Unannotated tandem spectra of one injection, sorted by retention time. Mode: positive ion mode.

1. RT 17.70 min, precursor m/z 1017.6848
mass | 478.4196 | 496.3628 | 497.3243 | 504.3550 | 510.4535 | 522.3850 | 523.2402 | 536.4530 | 625.5087 | 679.3767 | 958.7206
rel. int. | 15 | 93 | 2 | 10 | 8 | 100 | 2 | 6 | 40 | 6 | 3

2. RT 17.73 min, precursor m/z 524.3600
mass | 184.0542 | 185.0308 | 186.0334 | 339.3214 | 461.1439 | 478.3906 | 479.3948 | 496.3945 | 497.4173 | 504.4426 | 505.4146 | 506.4023 | 507.4163
rel. int. | 100 | 33 | 20 | 3 | 3 | 11 | 4 | 9 | 3 | 3 | 43 | 88 | 3

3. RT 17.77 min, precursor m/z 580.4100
mass | 184.0141 | 322.9803 | 324.0749 | 336.2429 | 433.2522 | 434.2501 | 490.3537 | 522.4607 | 524.1712 | 550.1957 | 562.2885
rel. int. | 100 | 3 | 6 | 3 | 2 | 2 | 2 | 6 | 3 | 30 | 23

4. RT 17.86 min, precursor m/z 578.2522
mass | 249.9307 | 267.9652 | 294.0170 | 321.9901 | 324.0908 | 488.2195 | 518.3181 | 519.2635 | 560.2587 | 561.4124 | 569.8765
rel. int. | 2 | 3 | 4 | 55 | 4 | 12 | 5 | 2 | 100 | 3 | 2

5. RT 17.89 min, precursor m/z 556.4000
mass | 183.9837 | 415.2783 | 453.4700 | 465.4734 | 475.2606 | 493.3924 | 496.2755 | 497.3360 | 498.3717 | 499.3231 | 511.3947 | 538.4201 | 539.3904 | 547.2117
rel. int. | 5 | 48 | 2 | 3 | 3 | 9 | 3 | 12 | 100 | 3 | 12 | 24 | 26 | 3

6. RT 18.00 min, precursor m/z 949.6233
mass | 269.2678 | 354.3363 | 372.2627 | 452.2346 | 496.3995 | 563.2987 | 649.7407 | 677.5897 | 717.3510 | 846.9104 | 851.7485 | 890.8142 | 931.7466 | 932.6744
rel. int. | 15 | 17 | 17 | 19 | 25 | 14 | 21 | 21 | 14 | 38 | 18 | 14 | 100 | 30

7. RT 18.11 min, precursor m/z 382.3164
mass | 103.0682 | 175.0198 | 210.1871 | 283.0908 | 284.2922 | 319.1078 | 336.3984 | 337.1871 | 338.0352 | 340.2430 | 341.2879 | 346.1862 | 364.2528 | 365.1575
rel. int. | 100 | 60 | 3 | 3 | 4 | 6 | 5 | 29 | 3 | 3 | 2 | 3 | 22 | 11

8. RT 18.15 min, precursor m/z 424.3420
mass | 157.0611 | 221.2360 | 230.1993 | 245.2030 | 263.2577 | 270.3147 | 281.2683 | 309.2077 | 364.2920 | 365.2944 | 366.4257 | 379.3417 | 406.3288 | 407.3545
rel. int. | 2 | 3 | 4 | 7 | 16 | 6 | 2 | 2 | 4 | 100 | 5 | 19 | 34 | 64

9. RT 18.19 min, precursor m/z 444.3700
mass | 144.9830 | 247.2950 | 265.2599 | 283.2989 | 290.2611 | 297.3082 | 311.2122 | 363.3540 | 367.2618 | 381.3195 | 385.3014 | 399.2540 | 426.3417 | 427.3056
rel. int. | 51 | 13 | 32 | 25 | 12 | 15 | 13 | 17 | 68 | 41 | 100 | 59 | 27 | 19

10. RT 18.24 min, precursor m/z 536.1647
mass | 147.0656 | 149.0448 | 167.0553 | 184.0733 | 221.0842 | 223.0633 | 239.0946 | 281.0511 | 299.0618 | 326.9654 | 341.0178 | 344.9760 | 359.0284 | 415.0366
rel. int. | 6 | 59 | 11 | 5 | 11 | 12 | 6 | 83 | 100 | 6 | 11 | 25 | 14 | 46

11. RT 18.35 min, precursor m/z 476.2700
mass | 120.9661 | 145.9977 | 313.2737 | 415.2221 | 433.2325 | 476.2742
rel. int. | 2 | 2 | 6 | 14 | 100 | 13

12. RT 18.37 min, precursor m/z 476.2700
mass | 415.2599 | 431.2183 | 433.2794 | 458.3315 | 459.2891
rel. int. | 100 | 3 | 87 | 21 | 3

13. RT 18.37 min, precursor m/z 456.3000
mass | 100.1122 | 133.1330 | 155.0118 | 254.9951 | 284.2850 | 306.0684 | 313.2738 | 314.2764 | 315.2797 | 337.7295 | 380.0866
rel. int. | 9 | 3 | 3 | 2 | 3 | 3 | 34 | 22 | 100 | 3 | 2

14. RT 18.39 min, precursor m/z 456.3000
mass | 313.3327 | 314.2728 | 315.2854 | 393.3200 | 411.3143 | 436.3654 | 438.3065 | 439.3689
rel. int. | 6 | 4 | 17 | 10 | 11 | 6 | 100 | 3

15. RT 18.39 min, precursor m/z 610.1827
mass | 149.0447 | 167.0549 | 184.0730 | 221.0839 | 239.0944 | 266.9988 | 281.0511 | 285.0095 | 299.0614 | 344.9758 | 355.0694 | 400.9845 | 415.0390 | 418.9950
rel. int. | 44 | 8 | 38 | 56 | 24 | 19 | 37 | 100 | 43 | 15 | 89 | 27 | 7 | 15

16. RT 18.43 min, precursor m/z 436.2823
mass | 229.0091 | 282.2917 | 307.2311 | 373.1750 | 380.1810 | 390.2836 | 391.2694 | 393.2645 | 418.3183
rel. int. | 3 | 6 | 2 | 3 | 2 | 2 | 100 | 31 | 15

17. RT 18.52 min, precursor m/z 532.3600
mass | 91.0544 | 93.0698 | 95.0855 | 100.1121 | 121.1008 | 146.9814 | 319.1090 | 375.1717 | 389.3040 | 390.3079 | 391.3112 | 431.2343 | 487.2981
rel. int. | 3 | 4 | 4 | 5 | 2 | 3 | 15 | 100 | 2 | 2 | 18 | 25 | 2

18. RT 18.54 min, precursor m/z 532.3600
mass | 389.2994 | 390.2536 | 391.2963 | 391.9315 | 431.2354 | 469.2753 | 473.2473 | 487.2748 | 514.3454 | 515.4426
rel. int. | 14 | 10 | 66 | 3 | 23 | 4 | 5 | 100 | 14 | 5

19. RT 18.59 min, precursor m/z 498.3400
mass | 104.1070 | 105.1103 | 167.9794 | 184.0730 | 185.0768 | 186.0775 | 315.2808 | 437.2032 | 480.3340 | 498.3453
rel. int. | 45 | 14 | 8 | 100 | 38 | 33 | 2 | 30 | 10 | 22

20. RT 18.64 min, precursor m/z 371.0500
mass | 116.9680 | 118.9835 | 159.0147 | 192.8971 | 195.0357 | 268.9496 | 310.9966 | 329.0071 | 353.0436 | 371.0540
rel. int. | 15 | 2 | 3 | 2 | 100 | 8 | 9 | 11 | 4 | 6

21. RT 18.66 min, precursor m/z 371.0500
mass | 129.0339 | 146.9757 | 194.9680 | 241.0772 | 259.0877 | 295.0583 | 311.1309 | 315.0969 | 325.1620 | 328.9301 | 330.1283 | 352.2583 | 353.0845 | 354.9793
rel. int. | 11 | 12 | 19 | 15 | 37 | 11 | 18 | 17 | 4 | 78 | 100 | 4 | 26 | 36

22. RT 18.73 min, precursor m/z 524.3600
mass | 183.9943 | 184.9915 | 186.0297 | 504.5889 | 505.3654 | 506.3514
rel. int. | 31 | 10 | 3 | 4 | 100 | 62

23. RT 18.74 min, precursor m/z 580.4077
mass | 183.9901 | 258.1340 | 439.4151 | 465.2791 | 481.2501 | 517.4134 | 520.5178 | 521.3187 | 522.3613 | 524.2996 | 535.3690 | 550.3214 | 562.3642 | 563.8392
rel. int. | 70 | 6 | 11 | 5 | 4 | 6 | 5 | 5 | 100 | 9 | 21 | 5 | 34 | 4

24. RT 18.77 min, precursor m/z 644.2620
mass | 225.9424 | 305.9464 | 344.0023 | 504.3919 | 505.2770 | 581.3962 | 585.3542 | 599.5248 | 600.3898 | 608.4304 | 626.2693 | 627.3484
rel. int. | 11 | 6 | 2 | 13 | 3 | 2 | 2 | 3 | 4 | 4 | 100 | 14

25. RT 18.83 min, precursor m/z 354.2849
mass | 103.0162 | 175.0720 | 266.9709 | 309.2181 | 319.3157 | 336.3700 | 337.2181
rel. int. | 100 | 82 | 5 | 8 | 2 | 13 | 35

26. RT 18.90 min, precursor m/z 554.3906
mass | 184.1452 | 326.1583 | 327.2662 | 413.2953 | 455.5133 | 473.2126 | 491.3725 | 495.2632 | 496.4229 | 509.4903 | 510.5457 | 511.3805 | 536.3514 | 537.3799
rel. int. | 12 | 8 | 23 | 5 | 5 | 8 | 34 | 41 | 92 | 100 | 6 | 9 | 60 | 29

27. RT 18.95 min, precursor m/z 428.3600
mass | 248.2770 | 267.3043 | 269.2166 | 270.1812 | 284.2646 | 312.2710 | 318.9464 | 341.0571 | 365.3541 | 367.3692 | 368.3098 | 369.3223 | 383.2886 | 410.3395
rel. int. | 13 | 12 | 29 | 57 | 16 | 14 | 61 | 45 | 34 | 15 | 100 | 68 | 57 | 21

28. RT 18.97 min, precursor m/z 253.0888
mass | 123.0975 | 141.0932 | 151.1792 | 169.0616 | 177.0176 | 179.0502 | 193.0716 | 195.0456 | 197.1872 | 207.2627 | 210.9780 | 217.2078 | 235.1542 | 236.1060
rel. int. | 4 | 3 | 3 | 10 | 5 | 7 | 13 | 19 | 8 | 15 | 77 | 31 | 100 | 5

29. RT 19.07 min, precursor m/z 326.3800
mass | 163.1965 | 174.9948 | 183.1250 | 250.9631 | 253.2182 | 265.2972 | 266.2454 | 267.2781 | 268.2670 | 281.3093 | 284.2484 | 285.1722 | 308.2982 | 309.2576
rel. int. | 14 | 20 | 6 | 100 | 8 | 5 | 8 | 63 | 10 | 22 | 13 | 92 | 59 | 36

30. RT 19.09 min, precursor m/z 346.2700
mass | 109.0877 | 121.1009 | 146.9882 | 161.1335 | 187.1240 | 189.1309 | 201.1906 | 203.1556 | 215.1898 | 227.1165 | 283.2493 | 301.1167 | 328.2281 | 329.1788
rel. int. | 25 | 23 | 28 | 29 | 24 | 22 | 35 | 24 | 34 | 26 | 34 | 46 | 30 | 100

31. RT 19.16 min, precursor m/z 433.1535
mass | 215.0804 | 223.0445 | 244.9612 | 271.1992 | 279.0754 | 321.0190 | 322.8498 | 335.1894 | 369.2674 | 377.0938 | 415.2971
rel. int. | 9 | 7 | 8 | 14 | 27 | 32 | 4 | 86 | 2 | 100 | 5

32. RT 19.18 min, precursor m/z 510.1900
mass | 148.9243 | 166.9310 | 183.9943 | 223.0706 | 224.9714 | 297.0127 | 299.0362 | 371.0508 | 372.1062 | 373.0680 | 447.0875 | 463.9594 | 465.0363 | 492.3404
rel. int. | 6 | 6 | 15 | 6 | 5 | 5 | 9 | 5 | 5 | 30 | 62 | 14 | 100 | 17

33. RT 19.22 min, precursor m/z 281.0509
mass | 137.1088 | 147.1081 | 169.0255 | 179.1590 | 183.1333 | 185.1690 | 207.1662 | 217.2030 | 221.1984 | 235.2819 | 239.2122 | 253.2012 | 263.1819 | 264.1816
rel. int. | 5 | 7 | 6 | 9 | 4 | 6 | 5 | 4 | 4 | 15 | 5 | 8 | 100 | 52

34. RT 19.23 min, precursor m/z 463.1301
mass | 297.1064 | 308.3719 | 333.1223 | 370.8945 | 375.6933 | 399.3071 | 418.3072 | 419.3041 | 420.2698 | 427.2550 | 444.3933 | 445.3401 | 446.1223 | 447.0948
rel. int. | 8 | 11 | 8 | 5 | 4 | 5 | 9 | 9 | 13 | 10 | 39 | 57 | 100 | 7

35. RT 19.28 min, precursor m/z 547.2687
mass | 184.0688 | 407.2248 | 459.2794 | 465.1392 | 484.3905 | 486.3056 | 487.3906 | 488.6824 | 490.7081 | 491.3084 | 502.3968 | 528.4442 | 529.4308 | 530.4109
rel. int. | 13 | 15 | 8 | 8 | 15 | 12 | 22 | 7 | 8 | 32 | 14 | 25 | 100 | 31

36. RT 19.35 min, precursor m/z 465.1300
mass | 113.1074 | 172.0995 | 213.0479 | 255.2388 | 258.9560 | 259.8040 | 347.2416 | 407.2209 | 409.1095 | 419.3943 | 420.3283 | 446.3603 | 447.3799 | 448.3149
rel. int. | 6 | 3 | 25 | 4 | 100 | 4 | 3 | 5 | 35 | 4 | 14 | 10 | 21 | 14

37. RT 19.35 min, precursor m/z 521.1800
mass | 104.1070 | 105.1101 | 184.0731 | 185.0769 | 318.0574 | 347.2680 | 388.7946 | 446.9069 | 460.9301 | 479.4048 | 502.3304 | 503.3288 | 506.0243 | 510.0828
rel. int. | 51 | 4 | 100 | 13 | 3 | 3 | 3 | 3 | 3 | 3 | 4 | 6 | 9 | 3

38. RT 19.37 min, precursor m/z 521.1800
mass | 184.0112 | 281.0643 | 298.8620 | 461.3408 | 463.2740 | 465.2474 | 475.3563 | 476.3204 | 477.3863 | 487.1073 | 502.3591 | 503.3714 | 504.3641 | 505.1553
rel. int. | 44 | 5 | 10 | 8 | 7 | 7 | 12 | 13 | 7 | 5 | 100 | 52 | 11 | 9

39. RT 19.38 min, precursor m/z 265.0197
mass | 123.1337 | 148.9196 | 153.1273 | 163.1271 | 165.1178 | 177.2296 | 181.0915 | 206.1688 | 207.1241 | 218.9414 | 223.0469 | 229.1479 | 246.1693 | 247.2247
rel. int. | 6 | 11 | 9 | 6 | 8 | 8 | 6 | 7 | 11 | 6 | 12 | 11 | 23 | 100

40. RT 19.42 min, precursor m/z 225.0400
mass | 105.0333 | 108.9808 | 109.1020 | 147.0433 | 150.8933 | 151.1230 | 197.0952 | 207.1486 | 208.8482 | 209.0282 | 211.0074 | 214.9396
rel. int. | 32 | 7 | 10 | 10 | 7 | 10 | 28 | 10 | 8 | 100 | 49 | 7

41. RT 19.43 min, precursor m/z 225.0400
mass | 141.0326 | 149.1671 | 161.1600 | 165.1468 | 179.2177 | 183.0246 | 197.2302 | 207.1281 | 208.1318 | 209.0081 | 210.9956
rel. int. | 4 | 3 | 2 | 3 | 6 | 16 | 3 | 31 | 6 | 100 | 4

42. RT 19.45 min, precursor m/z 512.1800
mass | 184.0728 | 299.0343 | 373.0697 | 374.1047 | 375.0421 | 449.0885 | 455.1740 | 456.2026 | 465.3006 | 466.4524 | 467.1216 | 493.3610 | 494.2990 | 495.4120
rel. int. | 9 | 8 | 11 | 7 | 23 | 68 | 7 | 17 | 9 | 40 | 100 | 16 | 14 | 7

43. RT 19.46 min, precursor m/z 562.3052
mass | 364.2628 | 433.1569 | 445.1343 | 462.8875 | 475.2256 | 481.3679 | 499.1560 | 502.1984 | 503.3351 | 504.2604 | 506.2641 | 517.4071 | 544.3853 | 545.4044
rel. int. | 37 | 75 | 43 | 81 | 32 | 27 | 34 | 95 | 88 | 26 | 56 | 62 | 100 | 25

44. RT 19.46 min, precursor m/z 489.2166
mass | 117.0099 | 147.0204 | 165.0320 | 198.8829 | 317.3024 | 321.0290 | 335.3153 | 347.0818 | 361.0293 | 377.0916 | 400.9863 | 418.9947 | 433.1537 | 489.2160
rel. int. | 6 | 11 | 3 | 2 | 3 | 42 | 2 | 4 | 3 | 91 | 4 | 3 | 64 | 100

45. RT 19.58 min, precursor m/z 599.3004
mass | 184.0603 | 313.3679 | 372.3584 | 470.2105 | 475.8936 | 536.2322 | 539.2425 | 541.2954 | 543.2018 | 553.3086 | 554.4355 | 580.8956 | 581.5186 | 582.5372
rel. int. | 37 | 60 | 26 | 56 | 27 | 94 | 45 | 37 | 25 | 96 | 100 | 74 | 85 | 33

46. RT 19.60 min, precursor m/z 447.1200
mass | 149.0230 | 149.0449 | 151.0417 | 167.0557 | 225.0416 | 326.9825 | 327.7048 | 341.0190 | 342.0176 | 343.0151 | 359.0263 | 360.0278 | 361.0258 | 373.2124
rel. int. | 9 | 33 | 12 | 10 | 7 | 6 | 5 | 15 | 10 | 68 | 13 | 18 | 100 | 6

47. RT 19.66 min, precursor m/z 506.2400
mass | 97.0644 | 100.1120 | 104.1070 | 123.0811 | 155.0109 | 184.0725 | 351.1076 | 365.3050 | 387.1687 | 446.2763 | 447.2831
rel. int. | 3 | 4 | 24 | 3 | 2 | 4 | 2 | 100 | 4 | 9 | 2

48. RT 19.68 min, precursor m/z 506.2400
mass | 365.2905 | 366.1381 | 385.2178 | 419.2802 | 443.2175 | 445.2180 | 446.3286 | 447.2906 | 448.3658 | 461.3112 | 487.7131 | 488.4393 | 489.2043 | 490.0856
rel. int. | 100 | 3 | 5 | 2 | 7 | 2 | 5 | 3 | 3 | 17 | 3 | 24 | 41 | 3

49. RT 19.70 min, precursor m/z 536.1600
mass | 149.0448 | 167.0553 | 184.0733 | 221.0842 | 223.0635 | 225.0426 | 281.0512 | 299.0618 | 326.9659 | 341.0181 | 344.9762 | 359.0280 | 415.0366 | 435.1599
rel. int. | 69 | 14 | 12 | 13 | 8 | 8 | 84 | 100 | 11 | 9 | 31 | 12 | 18 | 12

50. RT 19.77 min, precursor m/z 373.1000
mass | 195.0358 | 197.0419 | 267.0000 | 267.9971 | 268.9953 | 270.9749 | 283.2630 | 284.2665 | 285.0095 | 286.0099 | 287.0063 | 301.0592 | 341.0408 | 357.0674
rel. int. | 4 | 3 | 5 | 4 | 21 | 5 | 77 | 17 | 25 | 21 | 100 | 7 | 4 | 74

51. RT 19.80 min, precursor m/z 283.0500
mass | 252.2674 | 264.2688 | 266.0207 | 267.0157 | 283.0485
rel. int. | 2 | 1 | 1 | 2 | 100

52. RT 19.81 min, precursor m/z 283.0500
mass | 176.9958 | 209.1165 | 213.1663 | 223.0934 | 225.1768 | 237.1821 | 241.1926 | 241.9637 | 247.1727 | 252.2474 | 264.2664 | 265.1676 | 266.1671 | 266.9724
rel. int. | 4 | 4 | 5 | 4 | 5 | 5 | 5 | 5 | 18 | 10 | 9 | 100 | 8 | 16

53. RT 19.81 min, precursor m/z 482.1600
mass | 104.1070 | 105.1104 | 124.9998 | 181.0259 | 182.0288 | 184.0731 | 185.0766 | 240.0995 | 241.1026
rel. int. | 100 | 11 | 8 | 9 | 2 | 28 | 4 | 10 | 6

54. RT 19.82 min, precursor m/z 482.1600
mass | 104.0589 | 104.9786 | 180.9711 | 184.0594 | 240.0582 | 241.0390 | 340.3339 | 341.3189 | 419.2673 | 421.3547 | 422.3860 | 437.3589 | 464.3111 | 465.3687
rel. int. | 100 | 13 | 15 | 9 | 22 | 15 | 6 | 14 | 9 | 7 | 10 | 30 | 98 | 87

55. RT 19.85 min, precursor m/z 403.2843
mass | 201.0933 | 227.2308 | 269.2561 | 283.2435 | 284.2190 | 293.2345 | 294.0438 | 311.2058 | 312.2596 | 329.1545 | 357.4375 | 358.2451 | 385.2853 | 386.2262
rel. int. | 3 | 3 | 13 | 65 | 50 | 29 | 3 | 100 | 5 | 10 | 3 | 5 | 31 | 6

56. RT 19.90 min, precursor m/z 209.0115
mass | 125.1394 | 138.1376 | 151.0777 | 153.0413 | 162.9991 | 165.0477 | 167.0031 | 168.0145 | 173.1457 | 178.9597 | 191.0783 | 192.9273 | 194.0591 | 194.9596
rel. int. | 8 | 6 | 15 | 7 | 5 | 5 | 12 | 7 | 4 | 7 | 93 | 100 | 9 | 6

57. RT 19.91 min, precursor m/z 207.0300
mass | 125.0710 | 163.0540 | 164.9302 | 165.9989 | 190.9987 | 192.9804 | 207.0319
rel. int. | 32 | 2 | 2 | 2 | 2 | 3 | 100

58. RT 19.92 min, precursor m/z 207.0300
mass | 95.1305 | 123.1549 | 125.0763 | 133.0378 | 137.1509 | 147.0436 | 151.1433 | 166.0362 | 179.1364 | 188.1878 | 189.2411 | 190.1356 | 193.0900 | 193.9579
rel. int. | 10 | 11 | 20 | 11 | 12 | 10 | 26 | 19 | 18 | 10 | 100 | 12 | 50 | 11

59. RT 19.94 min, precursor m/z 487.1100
mass | 217.0182 | 235.0106 | 281.0385 | 375.1769 | 424.3792 | 431.2000 | 441.3502 | 442.3343 | 468.5514 | 469.2974
rel. int. | 4 | 62 | 100 | 2 | 3 | 21 | 11 | 6 | 2 | 13

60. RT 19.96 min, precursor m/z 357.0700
mass | 266.9995 | 267.9987 | 268.9955 | 270.9755 | 285.0096 | 286.0097 | 287.0066 | 296.2939 | 341.0361 | 357.0675
rel. int. | 5 | 2 | 14 | 4 | 22 | 13 | 81 | 4 | 3 | 100

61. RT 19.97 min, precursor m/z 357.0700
mass | 113.1129 | 114.9846 | 133.0421 | 227.1785 | 245.1350 | 266.9897 | 268.1204 | 268.9827 | 296.3161 | 311.3193 | 312.2326 | 339.2493 | 340.2421 | 341.0407
rel. int. | 7 | 25 | 11 | 11 | 55 | 23 | 9 | 100 | 8 | 10 | 16 | 26 | 11 | 8

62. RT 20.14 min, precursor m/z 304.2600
mass | 177.1866 | 189.1254 | 203.1798 | 245.2497 | 259.3030 | 269.2460 | 286.2851 | 287.2857
rel. int. | 2 | 5 | 7 | 3 | 4 | 19 | 19 | 100

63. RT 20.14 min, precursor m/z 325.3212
mass | 95.0859 | 109.1018 | 123.1168 | 151.1192 | 151.1468 | 184.8886 | 222.8646 | 267.9973
rel. int. | 100 | 94 | 80 | 58 | 59 | 65 | 52 | 50

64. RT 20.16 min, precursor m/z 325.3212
mass | 123.1134 | 185.0332 | 205.1876 | 251.2324 | 265.1398 | 279.2363 | 280.2590 | 281.2542 | 283.1979 | 284.0637 | 289.1588 | 293.2838 | 307.2593 | 308.2089
rel. int. | 12 | 10 | 6 | 11 | 15 | 17 | 28 | 9 | 8 | 6 | 19 | 9 | 100 | 12

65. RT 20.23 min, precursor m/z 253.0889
mass | 97.1198 | 109.1078 | 125.1356 | 141.1457 | 149.1099 | 151.0724 | 193.2057 | 194.9800 | 197.1531 | 207.2336 | 210.9893 | 217.2195 | 235.2205 | 236.1799
rel. int. | 8 | 4 | 5 | 9 | 5 | 6 | 14 | 34 | 10 | 13 | 68 | 16 | 100 | 5

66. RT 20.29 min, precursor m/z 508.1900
mass | 148.9705 | 166.9608 | 223.0519 | 297.0624 | 367.2920 | 371.0733 | 445.1510 | 461.7272 | 463.0132 | 463.6864 | 489.4190 | 490.3702
rel. int. | 8 | 7 | 15 | 17 | 2 | 38 | 66 | 4 | 100 | 3 | 3 | 6

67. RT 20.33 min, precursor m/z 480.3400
mass | 104.1026 | 181.0099 | 184.0636 | 240.0850 | 272.9998 | 274.0889 | 339.2845 | 417.3441 | 419.2701 | 435.2629 | 462.3403 | 463.2980
rel. int. | 9 | 4 | 3 | 8 | 6 | 4 | 31 | 6 | 2 | 11 | 100 | 3

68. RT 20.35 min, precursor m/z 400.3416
mass | 85.0559 | 199.0129 | 239.1281 | 255.2164 | 256.2137 | 299.1470 | 300.1489 | 311.2679 | 337.2551 | 341.2417 | 342.1913 | 355.2107 | 382.3361 | 383.3875
rel. int. | 12 | 8 | 15 | 9 | 10 | 22 | 38 | 22 | 16 | 100 | 10 | 28 | 12 | 8

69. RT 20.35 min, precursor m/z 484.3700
mass | 104.1070 | 105.1103 | 106.1107 | 124.9995 | 184.0731 | 185.0770 | 186.0779 | 423.2173 | 484.3663
rel. int. | 100 | 35 | 5 | 2 | 11 | 5 | 4 | 3 | 89

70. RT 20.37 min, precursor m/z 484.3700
mass | 104.0921 | 105.0475 | 106.0437 | 337.3239 | 363.2409 | 403.3830 | 421.3009 | 422.2873 | 423.2990 | 424.2678 | 439.3225 | 440.2065 | 466.3362 | 467.3223
rel. int. | 100 | 44 | 7 | 7 | 8 | 10 | 67 | 13 | 21 | 9 | 88 | 6 | 41 | 25

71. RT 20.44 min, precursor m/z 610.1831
mass | 149.0448 | 167.0554 | 184.0732 | 221.0839 | 239.0946 | 266.9987 | 281.0508 | 285.0095 | 299.0615 | 344.9762 | 355.0695 | 400.9844 | 415.0366 | 418.9943
rel. int. | 18 | 4 | 3 | 29 | 13 | 5 | 14 | 29 | 20 | 5 | 100 | 12 | 10 | 6

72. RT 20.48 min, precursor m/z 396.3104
mass | 154.9839 | 269.2989 | 282.2318 | 287.2830 | 333.3427 | 335.2263 | 337.3537 | 338.3742 | 351.3295 | 360.3734 | 361.3319 | 378.2680 | 379.2668 | 388.2323
rel. int. | 4 | 6 | 4 | 26 | 6 | 3 | 4 | 6 | 42 | 6 | 12 | 41 | 100 | 3

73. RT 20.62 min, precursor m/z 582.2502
mass | 147.0204 | 147.1167 | 165.0311 | 167.9795 | 175.0155 | 210.8829 | 241.0624 | 244.9974 | 321.0286 | 377.0914 | 421.2079 | 433.1537
rel. int. | 14 | 5 | 4 | 2 | 2 | 3 | 3 | 39 | 54 | 72 | 2 | 100

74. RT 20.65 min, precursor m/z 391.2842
mass | 71.1026 | 113.0701 | 148.9337 | 166.9366 | 261.1088 | 279.0825 | 346.2184 | 373.2203 | 374.0760
rel. int. | 11 | 29 | 83 | 19 | 17 | 100 | 4 | 10 | 3

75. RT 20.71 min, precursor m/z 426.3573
mass | 177.1335 | 241.1785 | 247.1600 | 255.1921 | 265.3294 | 269.1240 | 283.1574 | 297.1494 | 311.2600 | 363.3235 | 367.2784 | 381.2690 | 408.2596 | 409.3713
rel. int. | 5 | 6 | 14 | 12 | 18 | 14 | 19 | 16 | 15 | 7 | 100 | 74 | 19 | 16

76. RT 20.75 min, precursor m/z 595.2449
mass | 183.9531 | 195.0363 | 377.2755 | 497.5962 | 507.3176 | 513.3112 | 532.6279 | 536.5768 | 537.3261 | 549.4418 | 550.5490 | 576.5916 | 577.4827 | 578.4146
rel. int. | 23 | 12 | 13 | 18 | 14 | 12 | 13 | 13 | 22 | 16 | 30 | 13 | 100 | 25

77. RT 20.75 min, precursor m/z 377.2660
mass | 117.0103 | 119.0257 | 147.0205 | 165.0310 | 175.0155 | 231.0776 | 239.0472 | 241.0624 | 254.9829 | 321.0288 | 377.2670
rel. int. | 6 | 3 | 91 | 30 | 18 | 2 | 3 | 11 | 4 | 100 | 21

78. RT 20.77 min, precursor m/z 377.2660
mass | 146.9201 | 177.0831 | 195.0656 | 241.0914 | 261.1445 | 271.1834 | 317.2967 | 320.9766 | 322.0238 | 332.2786 | 341.1971 | 359.2122 | 360.0899 | 361.2841
rel. int. | 3 | 2 | 6 | 3 | 4 | 3 | 4 | 100 | 9 | 5 | 7 | 21 | 4 | 3

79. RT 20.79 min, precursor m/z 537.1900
mass | 184.0702 | 281.0094 | 282.0335 | 377.0662 | 433.1086 | 433.7777 | 481.1085 | 504.1287 | 518.3864 | 519.5480 | 520.1824
rel. int. | 4 | 8 | 8 | 100 | 64 | 3 | 50 | 23 | 9 | 19 | 62

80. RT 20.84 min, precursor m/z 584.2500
mass | 133.0861 | 244.9973 | 321.0283 | 377.0912 | 378.0935 | 379.0965 | 433.1534 | 434.1571 | 435.1594
rel. int. | 5 | 7 | 13 | 62 | 4 | 5 | 100 | 4 | 10

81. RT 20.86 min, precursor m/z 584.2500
mass | 371.2739 | 433.1801 | 434.2022 | 435.1862 | 539.2560 | 567.4650
rel. int. | 3 | 100 | 7 | 11 | 19 | 6

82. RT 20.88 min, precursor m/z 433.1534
mass | 210.9801 | 244.9976 | 269.1778 | 275.2595 | 289.0728 | 318.8891 | 320.9712 | 322.9390 | 335.2334 | 377.0962 | 378.1469 | 414.3596 | 415.3357 | 416.4228
rel. int. | 6 | 9 | 3 | 6 | 6 | 4 | 51 | 31 | 5 | 100 | 4 | 5 | 13 | 5

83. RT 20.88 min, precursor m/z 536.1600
mass | 104.1071 | 149.0449 | 167.0554 | 173.0807 | 184.0733 | 221.0842 | 223.0635 | 281.0513 | 299.0620 | 326.9656 | 341.0181 | 344.9763 | 359.0287 | 415.0370
rel. int. | 41 | 59 | 11 | 7 | 100 | 11 | 10 | 78 | 88 | 8 | 10 | 24 | 15 | 30

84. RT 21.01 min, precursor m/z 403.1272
mass | 255.1657 | 283.2565 | 284.2160 | 327.1461 | 329.1907 | 340.2836 | 342.2340 | 343.1721 | 344.3040 | 358.2926 | 367.2202 | 384.3582 | 385.3219 | 386.1660
rel. int. | 14 | 100 | 33 | 10 | 42 | 27 | 12 | 75 | 10 | 42 | 11 | 22 | 68 | 15

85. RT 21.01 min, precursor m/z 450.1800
mass | 90.9327 | 111.0796 | 146.9122 | 148.9905 | 167.0005 | 175.1524 | 183.0398 | 185.8078 | 249.2576 | 254.0892 | 278.2843 | 296.2954 | 362.1678 | 363.8593
rel. int. | 30 | 29 | 41 | 45 | 100 | 28 | 32 | 29 | 28 | 30 | 48 | 49 | 45 | 37

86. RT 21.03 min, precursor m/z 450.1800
mass | 127.1231 | 289.2541 | 361.1931 | 362.2775 | 372.1342 | 373.1146 | 387.1822 | 390.3971 | 391.3438 | 394.1251 | 405.2267 | 406.2538 | 432.3461 | 433.2441
rel. int. | 6 | 4 | 14 | 19 | 6 | 73 | 12 | 5 | 6 | 4 | 100 | 7 | 38 | 9

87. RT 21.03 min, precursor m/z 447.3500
mass | 147.9810 | 149.0228 | 165.1242 | 292.3001 | 293.3028
rel. int. | 3 | 16 | 3 | 17 | 100

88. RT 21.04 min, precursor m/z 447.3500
mass | 141.0244 | 289.0437 | 292.3235 | 293.3391 | 307.1419 | 362.0418 | 365.1306 | 384.2462 | 387.2204 | 402.2675 | 405.1208 | 429.2950 | 430.1748 | 431.0981
rel. int. | 62 | 100 | 11 | 54 | 33 | 6 | 7 | 10 | 10 | 11 | 6 | 33 | 11 | 95

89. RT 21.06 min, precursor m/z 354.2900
mass | 103.0344 | 175.1080 | 267.0124 | 295.3571 | 309.2282 | 337.3600
rel. int. | 100 | 65 | 22 | 8 | 6 | 36

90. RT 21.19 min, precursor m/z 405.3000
mass | 167.0130 | 203.1280 | 215.1591 | 279.0765 | 293.1414 | 295.2152 | 313.1899 | 342.2403 | 345.0334 | 359.1907 | 360.1688 | 369.3118 | 387.2332 | 388.2028
rel. int. | 8 | 11 | 12 | 14 | 22 | 29 | 100 | 10 | 11 | 10 | 8 | 8 | 71 | 9

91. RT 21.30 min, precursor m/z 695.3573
mass | 184.0452 | 416.2809 | 503.4615 | 510.4321 | 551.6364 | 552.6522 | 565.4332 | 571.4291 | 610.2737 | 635.4164 | 637.4897 | 650.5243 | 676.5969 | 677.4961
rel. int. | 26 | 25 | 25 | 27 | 28 | 28 | 35 | 27 | 36 | 61 | 50 | 30 | 44 | 100

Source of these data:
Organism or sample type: Mus musculus
Mass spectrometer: LTQ Orbitrap Velos
Preparation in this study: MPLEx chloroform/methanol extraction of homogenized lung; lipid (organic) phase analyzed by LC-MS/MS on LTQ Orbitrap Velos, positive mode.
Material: lung
Method: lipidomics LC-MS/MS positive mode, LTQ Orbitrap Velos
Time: 7 days
Dataset: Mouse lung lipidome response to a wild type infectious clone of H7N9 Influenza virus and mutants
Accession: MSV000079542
